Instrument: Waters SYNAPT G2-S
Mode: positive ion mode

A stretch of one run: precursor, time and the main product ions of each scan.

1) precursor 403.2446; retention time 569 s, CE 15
113.060;23
114.892;16
116.068;12
128.958;10
134.092;10
147.056;17
192.895;10
194.022;19
207.008;14
227.089;12
228.096;10
244.110;13
271.018;13
272.267;10
278.700;11
283.256;24
283.270;26
284.265;23
291.092;21
295.081;20
295.092;64
298.350;11
307.126;15
315.144;10
316.082;10
345.234;15
351.135;11
403.248;100

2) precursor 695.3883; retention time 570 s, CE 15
130.032;77
181.081;77
184.885;80
186.912;45
200.862;61
216.830;58
226.954;53
240.003;37
276.777;38
311.298;100
319.143;38
348.814;43
366.925;38
380.831;38
384.070;40
385.179;42
423.730;37
427.401;48
428.893;57
434.214;37
525.176;47
531.581;63
582.233;68
615.407;75
637.292;98
637.309;62
638.311;57
639.232;42

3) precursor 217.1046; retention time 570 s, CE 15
116.058;43
131.059;43
132.088;46
133.064;60
144.078;52
149.015;89
155.087;100
156.046;77
159.089;40
160.085;52
161.073;60
161.094;89
163.122;83
164.092;65
172.042;60
174.106;60
175.110;69
177.110;66
188.128;66
190.100;52
217.107;54

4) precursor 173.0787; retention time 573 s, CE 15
107.060;53
107.075;37
109.043;37
116.122;100
119.087;53
120.956;39
120.997;35
125.086;55
129.096;57
131.060;61
135.883;39
143.021;47
144.080;61
144.925;45
145.927;49
150.168;53
154.102;61
156.164;55
158.093;39
158.976;45
159.092;49
161.097;59
162.132;92
162.884;53
163.075;37
168.052;49
168.149;49
169.945;82

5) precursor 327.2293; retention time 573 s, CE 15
136.061;25
143.980;25
145.046;26
169.065;100
169.942;56
170.070;36
178.866;39
184.887;41
185.069;39
186.157;51
186.225;92
192.133;49
194.964;52
200.867;87
216.888;54
231.916;59
241.102;48
255.771;38
258.804;34
264.861;80
269.172;33
271.153;26
272.125;26
288.165;38
289.148;31
311.788;26
312.230;39
320.157;64

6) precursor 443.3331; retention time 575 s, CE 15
106.951;17
140.105;23
166.085;11
170.893;9
182.898;6
184.886;19
186.015;10
188.174;11
286.081;8
307.260;10
310.977;8
323.871;10
374.360;10
380.022;6
388.319;15
400.117;9
404.282;12
432.448;15
443.330;100
443.338;85

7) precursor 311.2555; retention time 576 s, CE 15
106.018;24
112.027;28
115.119;18
121.104;49
130.914;21
137.094;28
140.106;18
146.864;35
149.158;31
152.991;17
158.051;17
159.026;18
160.088;19
164.016;19
214.114;18
219.949;28
238.931;23
248.983;22
256.186;23
259.841;31
274.294;22
274.883;21
276.964;21
285.188;20
289.087;19
301.907;23
304.274;25
311.259;100

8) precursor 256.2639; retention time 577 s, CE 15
100.073;22
100.888;21
102.098;15
117.902;20
128.052;76
133.076;35
138.080;28
145.092;15
148.115;21
161.099;20
173.161;16
182.107;20
185.094;15
186.099;25
186.104;10
193.885;27
196.861;21
198.099;15
199.122;19
213.141;32
213.822;21
222.070;18
229.111;54
239.728;14
242.064;20
243.786;15
256.260;100
256.268;60

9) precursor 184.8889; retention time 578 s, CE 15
122.001;50
134.098;70
143.072;77
145.075;87
158.083;50
169.077;100
172.082;77
173.096;70

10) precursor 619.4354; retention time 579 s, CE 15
118.036;32
134.014;32
144.930;61
151.023;31
153.974;32
174.939;32
189.047;39
215.029;35
218.831;38
291.232;35
311.258;41
337.350;35
359.252;31
395.172;44
406.291;51
413.283;31
452.199;58
461.064;67
478.260;47
503.212;32
510.034;38
556.617;44
572.963;31
579.943;83
583.886;67
595.894;54
615.897;60
619.429;100

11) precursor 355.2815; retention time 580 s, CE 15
108.858;2
108.951;1
125.854;1
127.164;4
169.208;2
196.252;2
201.143;1
211.111;2
216.975;2
225.042;1
225.790;2
226.283;1
252.896;1
262.148;2
264.087;2
268.879;2
271.058;2
271.965;2
280.763;1
291.862;1
299.051;1
310.050;1
322.220;3
325.744;1
337.800;2
338.782;1
352.108;1
355.281;100

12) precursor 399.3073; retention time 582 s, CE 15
143.886;17
145.086;15
176.109;42
184.884;22
186.911;11
204.926;22
222.087;15
227.122;16
240.137;46
251.068;22
263.161;21
266.142;26
273.113;21
283.263;97
288.207;21
297.171;38
311.223;19
311.291;21
343.213;16
351.834;20
357.223;17
399.308;100

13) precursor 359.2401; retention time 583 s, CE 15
119.088;9
144.988;4
184.890;7
188.145;4
227.026;3
268.302;8
293.109;4
313.196;3
326.840;4
348.032;3
359.240;100

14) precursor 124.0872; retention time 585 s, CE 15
124.086;100

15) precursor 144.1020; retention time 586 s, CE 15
103.952;8
110.929;14
120.084;10
123.966;9
129.056;14
130.068;24
133.065;17
144.104;100

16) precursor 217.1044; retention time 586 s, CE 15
109.008;46
115.052;37
122.101;100
124.086;66
130.067;29
131.074;40
142.037;38
143.075;29
159.070;45
160.086;54
160.098;23
162.068;40
173.059;23
176.091;25
201.048;22
203.152;89
205.086;43

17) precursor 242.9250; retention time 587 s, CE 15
118.067;58
118.072;48
124.085;38
147.094;89
148.115;100
156.142;62
162.118;38
163.128;57
186.090;76
199.139;43
227.081;38

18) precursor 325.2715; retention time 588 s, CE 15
103.035;9
104.036;10
108.065;12
114.035;20
156.983;11
177.228;14
182.203;12
186.151;13
186.836;9
190.158;16
200.864;11
206.955;10
214.791;9
216.273;18
227.275;11
233.149;9
267.175;9
274.845;10
278.062;8
286.987;11
288.777;19
290.814;8
302.720;9
304.756;13
318.946;13
319.727;12
320.792;9
325.274;100

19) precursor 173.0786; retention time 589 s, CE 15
115.055;60
117.053;83
127.960;35
130.063;45
131.059;35
144.082;100
161.090;55

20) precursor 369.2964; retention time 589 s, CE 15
112.958;6
133.105;5
162.030;8
182.030;5
186.912;4
202.133;6
203.144;4
216.840;4
227.088;7
248.264;6
257.778;3
258.226;7
267.029;4
274.007;3
282.870;5
283.251;3
292.079;4
296.131;4
300.028;6
319.774;3
327.848;5
329.100;3
330.094;4
342.091;3
350.206;4
350.318;3
356.117;5
369.298;100

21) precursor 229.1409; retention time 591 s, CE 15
118.076;24
119.061;39
133.044;29
146.101;90
147.093;31
148.089;100
157.065;32
158.093;55
159.108;40
169.132;23
171.101;39
171.991;56
173.096;52
188.118;29
189.114;23
200.108;27
202.084;26
229.142;34

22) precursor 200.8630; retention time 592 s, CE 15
104.051;100
142.064;52
151.051;26
160.100;33
162.088;59
169.078;37
171.113;35
184.088;28
184.102;63
186.127;50

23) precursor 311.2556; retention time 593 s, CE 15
100.916;100
108.048;50
111.956;44
127.109;36
128.860;98
134.069;70
138.018;46
144.028;65
145.964;51
169.048;40
181.927;36
182.978;43
189.184;38
194.768;36
209.105;36
219.947;36
241.075;98
248.949;60
251.159;68
263.192;65
264.986;46
266.024;41
267.108;71
269.187;52
272.155;87
282.801;40
303.822;36
303.946;54

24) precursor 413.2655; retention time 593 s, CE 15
114.092;28
121.115;25
133.087;44
165.020;36
165.106;100
189.039;25
193.040;40
213.009;43
213.991;25
215.184;25
232.028;31
239.183;29
241.067;43
264.161;29
308.058;31
310.155;26
312.299;38
357.711;39
364.686;26
367.943;26
369.252;39
373.253;31
380.258;32
383.275;26
401.259;33
402.087;35
402.105;44
413.266;58

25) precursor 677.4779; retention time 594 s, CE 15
180.899;8
184.892;8
268.853;12
276.842;6
280.800;8
295.107;10
314.284;7
324.875;5
379.328;7
389.164;8
443.309;6
448.051;5
464.065;7
485.304;6
522.733;5
539.784;6
565.148;6
570.734;6
583.506;8
608.776;7
636.208;6
637.794;12
641.429;42
641.923;12
642.425;7
642.932;6
645.306;8
677.478;100

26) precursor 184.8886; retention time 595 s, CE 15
108.060;56
121.089;41
123.989;44
148.097;51
160.111;100

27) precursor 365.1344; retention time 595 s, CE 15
128.956;30
142.076;55
148.116;43
149.136;34
150.031;50
170.943;34
172.111;43
199.088;32
283.036;75
292.072;34
308.295;36
309.175;100
315.307;32
321.209;34
362.003;27
365.130;25

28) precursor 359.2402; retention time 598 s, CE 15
105.033;3
122.082;5
146.074;6
165.993;3
176.107;9
178.097;3
216.111;3
244.873;3
263.150;5
283.052;3
286.179;3
307.352;4
313.196;3
316.146;4
317.112;4
318.340;46
319.138;3
322.226;6
333.725;7
341.223;4
359.241;100

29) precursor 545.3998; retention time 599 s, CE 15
106.953;14
122.922;15
122.928;5
123.118;21
170.983;9
201.232;17
207.037;9
218.836;7
274.793;6
296.902;10
340.077;15
343.077;17
343.131;11
343.165;11
345.027;8
363.260;9
366.879;7
400.848;9
479.173;10
501.821;7
508.116;11
511.369;9
545.404;100

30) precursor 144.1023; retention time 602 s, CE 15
112.450;43
123.224;28
123.326;22
136.821;22
142.367;94
144.100;100

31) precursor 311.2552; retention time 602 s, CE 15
143.067;34
146.083;100
149.082;63
157.892;60
175.032;56
176.880;68
184.890;51
191.098;39
193.072;37
202.955;68
213.110;46
228.175;59
233.278;39
241.085;49
242.093;39
244.268;46
252.946;34
253.162;44
282.290;41
294.187;76
296.153;41

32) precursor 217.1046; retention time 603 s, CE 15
107.074;33
109.075;33
117.060;42
118.065;93
122.082;27
123.069;42
128.061;67
136.024;25
136.085;29
143.075;71
145.077;55
160.084;27
161.080;76
164.120;31
172.088;45
176.142;62
177.050;27
177.116;35
187.115;55
188.093;25
192.150;33
198.098;31
203.063;100

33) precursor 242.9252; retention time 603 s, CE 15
123.091;57
124.088;41
132.083;38
145.101;47
147.094;100
147.102;43
148.088;51
162.066;41
162.099;43
171.091;76
174.049;41
175.097;57
185.059;70
187.127;92
225.114;95
226.099;43
226.145;62

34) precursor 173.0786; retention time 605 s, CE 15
100.995;63
101.889;56
101.926;72
102.910;46
103.107;53
114.045;84
127.014;53
127.056;35
130.876;35
131.070;65
132.080;95
137.125;35
141.098;42
143.140;33
145.073;100
150.822;81
158.094;77
159.180;49
161.084;51
162.919;65
171.191;77

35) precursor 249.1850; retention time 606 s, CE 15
117.066;60
120.081;42
133.100;53
134.066;68
159.797;38
161.102;48
162.140;30
164.110;74
166.130;32
196.058;34
203.128;40
211.094;32
219.176;32
223.128;74
232.109;100
233.135;55
235.078;57

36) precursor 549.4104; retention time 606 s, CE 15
119.015;27
140.068;24
142.937;31
200.864;51
210.979;25
216.987;24
245.986;22
256.065;48
265.833;27
278.833;42
280.964;36
298.344;41
300.061;22
300.363;23
313.001;20
327.104;32
355.272;31
355.285;26
355.895;54
356.286;38
367.063;29
378.273;31
381.451;23
403.831;28
405.297;28
465.514;27
492.759;36
549.408;100

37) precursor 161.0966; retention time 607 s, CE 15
105.033;30
109.075;64
118.067;83
120.057;36
120.081;47
121.088;49
133.074;34
135.107;40
145.106;100
146.084;45
146.092;51
147.090;30

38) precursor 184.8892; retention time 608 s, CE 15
100.985;63
104.904;59
106.893;47
107.060;39
109.991;29
111.134;53
113.123;63
120.867;39
123.909;31
124.041;43
130.973;43
130.993;31
131.045;80
133.047;63
136.868;33
141.026;33
141.934;37
143.020;57
143.816;73
152.925;49
156.078;29
159.892;40
171.110;100

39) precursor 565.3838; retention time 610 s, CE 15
144.080;19
158.963;27
166.084;18
184.888;20
213.114;31
216.843;40
226.014;27
226.948;100
226.954;88
240.088;31
268.849;21
271.151;51
311.076;33
315.323;20
328.316;22
331.133;26
360.747;29
384.990;21
386.178;24
393.069;18
448.067;32
507.076;27
526.341;40

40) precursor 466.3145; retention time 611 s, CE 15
112.023;77
133.087;67
152.990;44
228.947;49
244.856;46
245.921;100
247.091;38
252.163;79
252.873;41
265.858;36
280.964;41
293.784;41
299.343;46
316.164;44
329.172;77
385.178;59
386.182;82
396.114;41

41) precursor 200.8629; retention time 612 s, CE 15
117.059;36
122.110;28
145.077;28
147.089;26
160.085;28
170.098;36
173.104;58
174.104;74
174.124;38
179.860;100
184.110;28
187.124;40

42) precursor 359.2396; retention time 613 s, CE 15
112.980;6
144.052;7
154.009;8
178.069;6
180.804;5
202.080;9
208.954;6
230.093;7
234.269;6
246.867;5
256.184;7
258.864;7
267.861;5
298.221;5
302.108;5
307.843;7
311.994;5
313.922;7
316.055;5
321.090;6
330.232;7
332.287;5
334.165;6
334.687;7
335.322;9
347.280;6
356.299;6
359.241;100

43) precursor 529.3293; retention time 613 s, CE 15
119.085;19
122.924;33
147.902;16
176.048;17
182.213;30
185.964;20
189.052;26
200.862;37
202.867;12
234.810;13
264.026;12
288.138;11
297.203;16
311.128;28
353.322;14
397.950;12
400.757;12
418.416;13
423.780;13
430.694;10
462.033;19
485.109;14
489.294;11
499.576;11
506.230;38
508.199;11
508.244;13
529.333;100

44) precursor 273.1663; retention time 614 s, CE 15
114.066;15
128.060;14
147.090;13
161.051;10
162.092;10
165.214;35
172.089;34
175.093;10
177.111;13
177.145;14
194.092;22
201.071;24
217.043;16
233.135;14
273.167;100

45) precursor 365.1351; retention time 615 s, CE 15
147.090;32
162.094;100
182.892;26
187.133;49
190.048;25
200.142;24
225.018;22
237.124;49
239.107;68
244.083;28
260.949;29
281.893;38
307.191;34
324.324;38
365.136;100

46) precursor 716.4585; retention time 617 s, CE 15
106.952;13
140.066;4
216.923;5
224.027;5
240.959;5
242.924;20
302.793;6
325.221;7
336.305;5
341.206;6
362.922;7
379.104;8
390.259;5
435.364;6
445.175;6
465.021;5
507.923;5
517.086;4
533.921;7
540.891;6
543.685;5
577.429;5
603.761;7
650.694;8
677.302;8
681.931;9
693.367;5
716.453;100

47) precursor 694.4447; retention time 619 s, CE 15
161.016;27
175.134;23
218.838;53
226.951;40
260.847;26
285.247;24
289.128;20
309.955;28
311.292;100
311.959;23
358.233;20
360.827;21
369.795;23
376.833;37
393.145;27
472.233;22
490.911;20
521.399;22
534.213;23
628.081;24
628.399;41
630.805;32
650.928;21
651.410;37
659.414;29
660.417;33
694.443;43
694.454;24

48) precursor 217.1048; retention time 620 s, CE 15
105.070;55
107.060;44
118.066;35
120.878;39
143.055;72
148.022;58
150.066;63
150.102;47
162.098;100
163.032;53
163.053;81
174.079;84
190.066;93
201.892;33

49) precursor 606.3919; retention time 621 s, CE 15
122.101;1
151.960;1
166.131;2
182.136;1
200.864;3
230.162;1
237.816;2
259.924;1
266.874;2
310.331;2
355.070;1
371.160;1
414.964;1
433.045;1
433.868;1
460.092;1
466.333;1
472.046;1
490.098;1
490.559;1
495.900;2
538.342;1
540.963;1
553.485;1
558.560;2
574.257;2
594.870;2
606.391;100

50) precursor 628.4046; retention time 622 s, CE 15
136.963;9
157.954;8
174.938;8
204.166;7
234.033;7
242.930;7
283.151;7
288.720;7
289.105;7
323.013;7
343.238;18
363.126;8
367.372;7
384.303;8
387.794;10
391.137;13
396.258;7
409.210;10
446.778;8
469.666;17
479.001;7
493.074;7
538.512;11
541.265;18
543.268;12
568.020;13
625.558;7
628.407;100

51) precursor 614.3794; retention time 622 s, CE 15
129.955;9
202.863;10
210.941;11
267.004;9
283.051;10
303.167;11
307.122;10
310.837;16
311.292;10
312.133;10
338.845;9
359.068;13
377.946;12
415.091;9
444.788;12
450.013;11
456.229;13
469.996;13
471.383;16
479.312;14
485.206;18
506.039;18
507.550;9
525.563;12
583.585;16
584.372;12
584.536;10
614.379;100
